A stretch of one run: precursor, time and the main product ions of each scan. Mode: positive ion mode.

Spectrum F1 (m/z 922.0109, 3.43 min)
* 195.063 <20.7>
* 199.000 <17.7>
* 218.907 <20.9>
* 301.143 <14.8>
* 318.955 <16.0>
* 451.324 <16.4>
* 550.601 <18.9>
* 588.805 <20.5>
* 622.060 <14.6>
* 922.007 <100.0>

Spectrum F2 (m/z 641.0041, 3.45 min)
* 290.981 <12.4>
* 324.975 <10.1>
* 337.097 <11.3>
* 517.999 <16.5>
* 540.979 <13.3>
* 542.294 <11.0>
* 602.021 <100.0>
* 603.035 <23.7>
* 630.016 <12.6>
* 641.006 <37.3>

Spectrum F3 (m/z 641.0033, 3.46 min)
* 292.864 <22.3>
* 348.988 <19.0>
* 406.029 <26.9>
* 434.917 <19.3>
* 440.840 <17.6>
* 558.991 <18.6>
* 582.029 <17.6>
* 602.018 <100.0>
* 603.022 <43.8>
* 639.129 <18.6>

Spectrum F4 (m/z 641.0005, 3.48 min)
* 175.032 <8.4>
* 189.048 <7.8>
* 242.141 <12.6>
* 245.047 <8.0>
* 264.076 <10.0>
* 310.979 <8.5>
* 324.228 <8.9>
* 505.151 <9.0>
* 564.823 <8.6>
* 602.021 <100.0>

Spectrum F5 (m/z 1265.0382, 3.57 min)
* 120.986 <8.3>
* 279.879 <6.8>
* 306.253 <6.0>
* 565.851 <6.1>
* 622.020 <6.8>
* 623.034 <11.1>
* 644.004 <100.0>
* 881.995 <6.6>
* 1083.754 <10.2>
* 1114.523 <7.2>

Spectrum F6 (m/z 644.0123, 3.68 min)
* 307.952 <19.6>
* 320.996 <15.2>
* 391.057 <17.1>
* 394.940 <13.9>
* 501.994 <15.6>
* 512.929 <16.0>
* 517.937 <12.9>
* 539.841 <16.2>
* 602.027 <73.6>
* 644.006 <100.0>

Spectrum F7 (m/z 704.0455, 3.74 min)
* 265.972 <10.3>
* 457.162 <16.0>
* 548.750 <16.1>
* 568.226 <13.3>
* 582.029 <10.6>
* 602.018 <24.2>
* 624.008 <12.7>
* 644.017 <100.0>
* 645.044 <18.4>
* 701.472 <11.0>

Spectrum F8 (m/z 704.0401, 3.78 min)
* 145.050 <13.3>
* 226.958 <13.1>
* 323.134 <12.2>
* 452.718 <16.4>
* 455.990 <18.3>
* 549.371 <14.6>
* 644.020 <100.0>
* 645.012 <24.8>
* 645.058 <12.0>
* 697.986 <16.4>

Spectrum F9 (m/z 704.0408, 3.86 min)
* 291.922 <10.1>
* 363.969 <9.6>
* 406.850 <11.6>
* 506.888 <10.9>
* 567.827 <11.8>
* 603.034 <12.7>
* 644.012 <100.0>
* 645.010 <16.0>
* 685.955 <10.1>
* 695.982 <12.0>

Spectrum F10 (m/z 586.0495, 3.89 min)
* 110.088 <19.0>
* 249.972 <14.6>
* 256.963 <14.4>
* 282.877 <15.9>
* 393.074 <14.8>
* 421.931 <13.0>
* 433.113 <13.7>
* 455.986 <15.0>
* 503.035 <15.9>
* 558.023 <100.0>

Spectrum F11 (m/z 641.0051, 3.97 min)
* 250.047 <10.0>
* 276.892 <11.5>
* 393.970 <10.9>
* 395.954 <9.5>
* 540.011 <12.4>
* 565.089 <12.4>
* 600.884 <9.4>
* 602.018 <100.0>
* 603.027 <25.0>
* 604.035 <9.7>

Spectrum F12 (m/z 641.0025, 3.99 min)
* 222.026 <9.9>
* 328.017 <13.7>
* 404.809 <10.2>
* 540.016 <9.2>
* 576.802 <9.3>
* 602.024 <100.0>
* 603.022 <41.4>
* 604.032 <13.5>
* 622.000 <11.5>
* 639.382 <9.3>

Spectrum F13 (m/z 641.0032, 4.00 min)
* 280.061 <13.6>
* 378.082 <13.5>
* 380.998 <14.0>
* 432.814 <15.3>
* 449.682 <19.1>
* 455.982 <14.6>
* 522.813 <15.1>
* 541.042 <13.5>
* 582.051 <16.2>
* 602.021 <100.0>

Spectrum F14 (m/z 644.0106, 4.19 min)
* 123.997 <47.1>
* 162.899 <40.8>
* 168.859 <31.7>
* 203.965 <35.4>
* 224.883 <32.1>
* 245.237 <37.9>
* 518.013 <35.0>
* 582.035 <40.4>
* 602.033 <100.0>
* 603.921 <30.4>

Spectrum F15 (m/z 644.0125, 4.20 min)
* 159.112 <13.3>
* 228.972 <16.7>
* 242.965 <15.3>
* 248.984 <17.2>
* 472.804 <14.3>
* 477.065 <15.3>
* 518.021 <18.5>
* 582.028 <13.0>
* 602.021 <40.7>
* 644.007 <100.0>

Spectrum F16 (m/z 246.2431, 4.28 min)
* 102.091 <4.6>
* 106.083 <8.2>
* 112.006 <5.1>
* 199.166 <2.9>
* 202.213 <3.5>
* 203.052 <6.1>
* 228.226 <5.0>
* 229.227 <10.7>
* 246.239 <100.0>

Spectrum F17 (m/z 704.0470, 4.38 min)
* 237.024 <14.5>
* 298.879 <14.5>
* 359.954 <24.1>
* 402.768 <19.8>
* 459.172 <20.3>
* 582.004 <21.1>
* 582.041 <14.9>
* 602.035 <17.3>
* 644.006 <100.0>
* 660.098 <22.4>

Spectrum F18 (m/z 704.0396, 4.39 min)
* 102.093 <18.8>
* 243.122 <12.1>
* 269.114 <13.4>
* 278.928 <12.3>
* 432.855 <12.1>
* 597.151 <12.5>
* 602.029 <21.5>
* 644.007 <100.0>
* 645.005 <22.8>
* 677.995 <13.4>

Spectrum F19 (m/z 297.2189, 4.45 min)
* 150.126 <42.8>
* 167.076 <9.0>
* 168.065 <6.8>
* 177.147 <6.2>
* 178.124 <24.6>
* 183.148 <8.8>
* 188.059 <8.0>
* 195.149 <100.0>
* 202.113 <7.8>
* 217.076 <7.2>

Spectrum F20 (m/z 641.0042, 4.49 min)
* 149.059 <14.6>
* 282.148 <17.1>
* 287.104 <19.2>
* 393.979 <19.6>
* 452.065 <15.1>
* 518.017 <17.5>
* 557.951 <20.2>
* 582.015 <18.1>
* 602.020 <100.0>
* 603.021 <22.9>

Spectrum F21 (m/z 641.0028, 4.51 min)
* 111.072 <20.2>
* 176.034 <21.3>
* 299.155 <23.0>
* 370.241 <27.4>
* 518.000 <20.4>
* 518.504 <30.2>
* 548.953 <20.7>
* 597.903 <25.5>
* 602.025 <100.0>
* 641.000 <31.4>

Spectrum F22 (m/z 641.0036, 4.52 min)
* 288.929 <32.7>
* 335.360 <28.0>
* 391.154 <23.4>
* 407.968 <28.0>
* 464.052 <30.5>
* 490.921 <26.5>
* 558.113 <23.7>
* 582.027 <24.6>
* 601.022 <27.7>
* 602.029 <100.0>

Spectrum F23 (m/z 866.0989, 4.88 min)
* 194.087 <7.2>
* 216.973 <5.3>
* 245.079 <100.0>
* 315.002 <6.2>
* 397.856 <5.0>
* 614.895 <6.2>
* 622.032 <9.0>
* 644.012 <30.1>
* 645.016 <12.4>
* 719.745 <5.1>

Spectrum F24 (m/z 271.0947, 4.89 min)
* 106.085 <97.5>
* 108.077 <100.0>
* 131.001 <81.5>
* 133.068 <51.3>
* 158.931 <95.0>
* 168.038 <70.6>
* 168.150 <62.2>
* 243.062 <56.3>
* 256.269 <83.2>
* 269.132 <81.5>

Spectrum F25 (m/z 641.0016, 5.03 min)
* 136.913 <35.1>
* 163.105 <32.2>
* 210.879 <27.7>
* 401.013 <29.9>
* 428.412 <28.9>
* 480.208 <38.9>
* 509.132 <26.7>
* 509.281 <25.1>
* 602.036 <100.0>
* 603.024 <39.2>

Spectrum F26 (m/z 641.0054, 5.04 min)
* 162.086 <19.5>
* 296.061 <18.7>
* 333.938 <18.1>
* 342.822 <16.3>
* 533.377 <18.7>
* 533.768 <15.9>
* 579.326 <15.3>
* 601.894 <16.7>
* 602.036 <100.0>
* 603.040 <17.1>

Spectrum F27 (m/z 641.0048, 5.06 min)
* 242.190 <13.1>
* 287.989 <16.5>
* 295.016 <13.4>
* 350.948 <13.3>
* 476.011 <14.0>
* 500.479 <12.1>
* 540.006 <16.5>
* 540.043 <14.8>
* 602.024 <100.0>
* 603.043 <17.7>

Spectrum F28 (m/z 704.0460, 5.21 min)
* 285.897 <20.6>
* 302.187 <26.0>
* 433.049 <17.5>
* 448.880 <18.3>
* 481.104 <17.5>
* 483.027 <17.3>
* 517.999 <21.9>
* 572.860 <23.5>
* 638.338 <17.3>
* 644.009 <100.0>

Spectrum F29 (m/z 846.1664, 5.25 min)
* 170.998 <6.2>
* 225.147 <19.0>
* 261.001 <6.6>
* 279.126 <4.7>
* 469.875 <4.6>
* 582.962 <5.5>
* 603.940 <6.2>
* 644.015 <100.0>
* 645.008 <17.2>
* 646.015 <8.9>

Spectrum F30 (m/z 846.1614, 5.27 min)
* 161.104 <12.5>
* 173.136 <11.7>
* 225.146 <68.9>
* 493.130 <11.5>
* 543.040 <16.9>
* 550.980 <11.0>
* 608.141 <10.4>
* 643.946 <10.5>
* 644.007 <100.0>
* 668.950 <10.8>

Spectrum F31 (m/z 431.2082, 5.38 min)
* 119.086 <100.0>
* 120.088 <21.6>
* 129.053 <18.2>
* 133.069 <27.2>
* 135.083 <68.4>
* 136.085 <11.7>
* 147.087 <15.9>
* 177.096 <13.1>
* 202.102 <13.2>
* 244.959 <13.5>

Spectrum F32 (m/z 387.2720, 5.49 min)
* 154.942 <6.6>
* 170.976 <10.2>
* 190.949 <6.9>
* 208.036 <6.7>
* 261.178 <7.9>
* 271.940 <10.0>
* 291.073 <11.9>
* 368.056 <7.4>
* 376.965 <7.1>
* 387.273 <100.0>

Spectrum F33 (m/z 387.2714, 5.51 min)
* 165.053 <9.7>
* 172.940 <11.0>
* 202.100 <8.6>
* 208.960 <11.7>
* 216.048 <10.7>
* 313.038 <13.5>
* 321.211 <11.3>
* 322.384 <9.1>
* 358.055 <6.9>
* 387.271 <100.0>

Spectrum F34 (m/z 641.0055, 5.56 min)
* 175.077 <20.8>
* 289.018 <19.3>
* 345.660 <16.2>
* 387.731 <15.4>
* 401.199 <17.5>
* 453.177 <24.5>
* 500.483 <20.3>
* 518.015 <16.2>
* 518.488 <17.5>
* 602.021 <100.0>

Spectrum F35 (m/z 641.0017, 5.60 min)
* 139.028 <63.2>
* 140.940 <48.3>
* 233.156 <43.9>
* 337.107 <69.8>
* 371.172 <47.2>
* 519.515 <52.7>
* 565.792 <49.4>
* 601.070 <51.7>
* 602.010 <100.0>
* 602.051 <80.8>

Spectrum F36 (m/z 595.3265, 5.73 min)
* 196.150 <16.2>
* 245.123 <16.1>
* 317.140 <100.0>
* 318.148 <14.6>
* 335.150 <46.1>
* 336.156 <20.9>
* 337.142 <16.9>
* 353.158 <39.5>
* 422.666 <16.7>
* 595.318 <20.2>

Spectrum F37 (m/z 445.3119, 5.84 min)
* 105.074 <13.6>
* 148.119 <11.2>
* 172.961 <18.1>
* 206.149 <15.5>
* 336.862 <9.9>
* 345.053 <9.7>
* 376.157 <12.0>
* 424.054 <17.8>
* 437.196 <9.0>
* 445.314 <100.0>

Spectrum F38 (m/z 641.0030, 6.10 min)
* 262.250 <40.7>
* 281.260 <33.1>
* 293.210 <36.7>
* 337.286 <31.9>
* 449.930 <28.2>
* 500.508 <48.8>
* 518.488 <100.0>
* 553.234 <38.7>
* 562.008 <42.3>
* 602.018 <62.1>

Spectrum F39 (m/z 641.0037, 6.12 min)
* 365.141 <77.6>
* 500.478 <42.6>
* 517.999 <26.5>
* 518.489 <32.3>
* 591.611 <42.6>
* 602.023 <100.0>
* 604.016 <37.2>
* 622.040 <26.5>
* 638.499 <26.5>
* 641.006 <37.7>

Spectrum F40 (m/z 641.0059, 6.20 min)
* 262.254 <72.0>
* 394.321 <49.2>
* 429.085 <42.5>
* 434.863 <57.0>
* 482.000 <48.2>
* 500.483 <43.5>
* 518.491 <100.0>
* 583.008 <49.7>
* 602.023 <83.4>
* 603.035 <45.6>

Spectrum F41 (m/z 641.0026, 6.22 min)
* 104.109 <44.1>
* 200.121 <42.2>
* 212.170 <37.3>
* 262.257 <52.5>
* 501.483 <37.6>
* 518.491 <62.7>
* 547.842 <36.5>
* 602.019 <100.0>
* 625.511 <38.0>
* 638.540 <35.7>

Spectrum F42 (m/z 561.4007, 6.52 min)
* 135.086 <11.8>
* 167.045 <8.9>
* 206.876 <7.8>
* 207.107 <15.5>
* 248.926 <9.6>
* 296.950 <9.3>
* 429.157 <8.3>
* 432.793 <7.0>
* 547.014 <7.5>
* 561.398 <100.0>

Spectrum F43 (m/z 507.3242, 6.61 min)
* 104.109 <10.9>
* 119.088 <10.8>
* 207.059 <12.0>
* 304.166 <10.2>
* 311.016 <18.0>
* 395.172 <8.1>
* 401.798 <7.8>
* 405.198 <11.7>
* 418.821 <8.1>
* 507.325 <100.0>

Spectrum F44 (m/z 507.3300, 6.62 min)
* 104.111 <13.0>
* 152.905 <8.3>
* 155.013 <8.5>
* 344.912 <9.3>
* 355.221 <10.2>
* 381.187 <9.2>
* 394.155 <7.7>
* 421.214 <13.7>
* 505.326 <8.8>
* 507.332 <100.0>

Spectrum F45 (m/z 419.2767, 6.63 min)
* 99.985 <10.9>
* 171.064 <16.4>
* 171.125 <13.0>
* 250.784 <10.1>
* 339.217 <15.6>
* 393.191 <10.9>
* 394.198 <13.8>
* 411.225 <14.2>
* 415.190 <9.9>
* 419.276 <100.0>

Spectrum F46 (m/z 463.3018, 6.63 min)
* 169.104 <11.2>
* 186.972 <11.2>
* 199.087 <11.2>
* 244.123 <10.9>
* 294.310 <25.8>
* 306.042 <10.8>
* 350.030 <14.1>
* 416.194 <12.3>
* 443.165 <10.2>
* 463.303 <100.0>

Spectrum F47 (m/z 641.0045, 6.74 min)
* 201.909 <27.8>
* 233.109 <29.9>
* 413.265 <30.3>
* 500.477 <53.9>
* 504.109 <45.4>
* 518.503 <100.0>
* 519.483 <25.7>
* 623.312 <28.9>
* 638.108 <48.6>
* 638.521 <26.4>

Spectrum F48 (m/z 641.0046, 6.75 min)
* 104.108 <72.2>
* 262.255 <51.5>
* 340.032 <38.6>
* 410.882 <53.1>
* 461.696 <38.2>
* 500.480 <100.0>
* 516.491 <41.1>
* 518.493 <61.8>
* 548.250 <37.8>
* 638.546 <39.0>

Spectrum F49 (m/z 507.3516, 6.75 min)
* 104.108 <84.0>
* 184.076 <100.0>
* 185.984 <14.9>
* 252.806 <13.1>
* 359.796 <15.5>
* 382.463 <14.1>
* 402.280 <13.2>
* 408.975 <12.7>
* 418.730 <14.3>
* 449.258 <12.7>

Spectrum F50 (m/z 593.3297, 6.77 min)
* 157.007 <4.8>
* 183.017 <5.4>
* 381.212 <5.4>
* 445.381 <6.5>
* 452.272 <5.4>
* 472.308 <10.4>
* 533.223 <5.3>
* 576.482 <7.0>
* 590.420 <4.9>
* 593.326 <100.0>

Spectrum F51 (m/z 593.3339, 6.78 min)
* 125.100 <17.7>
* 296.093 <13.0>
* 321.232 <9.9>
* 337.116 <10.7>
* 387.346 <16.6>
* 474.260 <14.4>
* 502.292 <10.3>
* 532.406 <12.2>
* 557.372 <9.7>
* 593.331 <100.0>

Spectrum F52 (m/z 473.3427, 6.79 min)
* 167.043 <11.9>
* 219.166 <10.5>
* 243.829 <10.7>
* 255.210 <10.8>
* 302.015 <12.6>
* 309.838 <11.0>
* 315.970 <10.2>
* 320.987 <12.0>
* 357.166 <15.6>
* 473.348 <100.0>

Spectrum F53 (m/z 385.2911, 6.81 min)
* 151.077 <7.6>
* 193.079 <8.7>
* 204.149 <9.6>
* 299.006 <7.2>
* 317.072 <9.0>
* 340.212 <8.6>
* 385.289 <100.0>

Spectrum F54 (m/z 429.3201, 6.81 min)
* 149.138 <7.9>
* 172.998 <8.8>
* 197.050 <7.6>
* 215.022 <5.7>
* 226.176 <8.4>
* 228.977 <5.1>
* 229.073 <5.1>
* 315.173 <5.1>
* 354.173 <5.7>
* 429.314 <100.0>

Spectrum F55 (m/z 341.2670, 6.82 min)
* 97.995 <24.4>
* 159.098 <7.7>
* 207.121 <11.4>
* 229.098 <12.2>
* 265.136 <12.0>
* 286.046 <11.6>
* 313.215 <5.0>
* 341.265 <100.0>

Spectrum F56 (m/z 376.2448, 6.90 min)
* 109.103 <12.4>
* 164.110 <16.6>
* 165.114 <17.9>
* 204.087 <24.1>
* 264.115 <18.6>
* 265.127 <15.0>
* 313.202 <12.4>
* 316.225 <30.0>
* 374.217 <16.9>
* 376.242 <100.0>

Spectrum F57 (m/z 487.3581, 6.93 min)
* 167.995 <11.4>
* 186.873 <13.9>
* 235.049 <8.1>
* 286.769 <11.6>
* 314.965 <11.3>
* 423.822 <11.8>
* 445.248 <18.5>
* 445.278 <10.1>
* 449.822 <4.9>
* 487.359 <100.0>

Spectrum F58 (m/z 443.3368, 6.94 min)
* 102.089 <6.4>
* 109.104 <14.5>
* 183.121 <6.0>
* 190.989 <4.9>
* 221.045 <7.1>
* 241.045 <5.1>
* 260.121 <6.5>
* 281.178 <5.5>
* 420.042 <6.4>
* 443.335 <100.0>

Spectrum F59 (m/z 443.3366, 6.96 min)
* 123.077 <6.2>
* 203.141 <12.0>
* 225.044 <5.2>
* 283.277 <6.6>
* 308.994 <8.1>
* 384.021 <7.9>
* 391.138 <6.2>
* 405.247 <7.1>
* 441.242 <7.1>
* 443.335 <100.0>

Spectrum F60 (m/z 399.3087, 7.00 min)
* 97.126 <23.4>
* 117.979 <18.5>
* 159.981 <13.9>
* 171.028 <13.7>
* 212.150 <13.0>
* 294.946 <13.0>
* 301.294 <17.4>
* 332.966 <15.5>
* 395.959 <14.2>
* 399.308 <100.0>

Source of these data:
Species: Oculina patagonica
Acquired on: maXis
Sample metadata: setting: 28 °C; method: C18 reversed phase, ESI positive, maXis Q-TOF; treatment: V. mediterranei alone in membrane; material: coral tissue
Project: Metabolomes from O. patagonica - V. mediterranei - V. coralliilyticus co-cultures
